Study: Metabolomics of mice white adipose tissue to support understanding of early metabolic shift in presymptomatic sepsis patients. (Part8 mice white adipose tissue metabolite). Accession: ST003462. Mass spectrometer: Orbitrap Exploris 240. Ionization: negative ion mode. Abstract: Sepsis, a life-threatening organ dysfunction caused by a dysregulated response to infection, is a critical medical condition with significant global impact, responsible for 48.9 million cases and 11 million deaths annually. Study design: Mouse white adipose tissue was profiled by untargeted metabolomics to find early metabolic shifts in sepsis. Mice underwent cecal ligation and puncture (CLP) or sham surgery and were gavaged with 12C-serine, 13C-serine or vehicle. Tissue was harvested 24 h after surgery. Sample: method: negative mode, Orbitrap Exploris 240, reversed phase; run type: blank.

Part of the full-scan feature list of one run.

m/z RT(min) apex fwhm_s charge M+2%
125.873 12.11 1.3e6 3 - -
68.996 12.15 1.1e6 3 - -
68.996 12.22 1.1e6 7 - -
100.934 12.27 2.1e6 55 - -
125.873 12.27 1.5e6 16 - -
223.901 12.27 1.3e5 12 - -
68.996 12.36 1.1e6 5 - -
68.996 12.42 1.1e6 10 - -
125.873 12.44 1.4e6 11 - -
223.901 12.61 1.2e5 16 - -
68.996 12.71 1.1e6 9 - -
68.996 12.83 1.1e6 12 - -
219.951 12.84 1.2e5 15 - -
464.164 13.02 1.2e5 8 - -
68.996 13.04 1.1e6 15 - -
100.934 13.07 9.7e5 2 - -
223.901 13.11 1.2e5 23 - -
100.934 13.18 1.7e6 9 - -
223.901 13.23 1.3e5 11 - -
100.934 13.35 1.6e6 8 - -
223.902 13.35 1.3e5 15 - -
68.996 13.40 1.1e6 13 - -
135.902 13.44 2.8e6 95 1 -
68.996 13.50 1.1e6 5 - -
125.873 13.51 1.6e6 89 - -
133.907 13.51 2.0e5 323 - -
100.934 13.61 1.9e6 26 - -
223.901 13.65 1.2e5 9 - -
68.996 13.77 1.1e6 14 - -
219.951 13.80 1.2e5 9 - -
68.996 13.90 1.1e6 3 - -
68.996 13.97 1.1e6 7 - -
219.951 13.98 1.2e5 13 - -
212.911 14.10 1.2e5 3 - -
200.859 14.10 1.2e5 3 - -
68.996 14.18 1.2e6 10 - -
68.996 14.27 1.1e6 7 - -
223.902 14.27 1.4e5 54 - -
68.996 14.32 1.3e6 3 - -
68.996 14.39 1.4e6 4 - -
425.170 14.40 1.3e5 12 1 -
454.135 14.41 1.4e5 14 1 63
450.184 14.41 1.2e5 14 1 34
460.213 14.42 1.5e5 11 - -
68.996 14.43 1.5e6 5 - -
412.192 14.43 5.3e5 12 1 -
464.164 14.43 1.9e5 14 - -
474.193 14.44 3.0e5 13 - -
68.996 14.52 1.2e6 3 - -
68.996 14.60 1.1e6 14 - -
223.902 14.84 1.3e5 20 - -
68.996 14.86 1.1e6 4 - -
68.996 14.95 1.1e6 5 - -
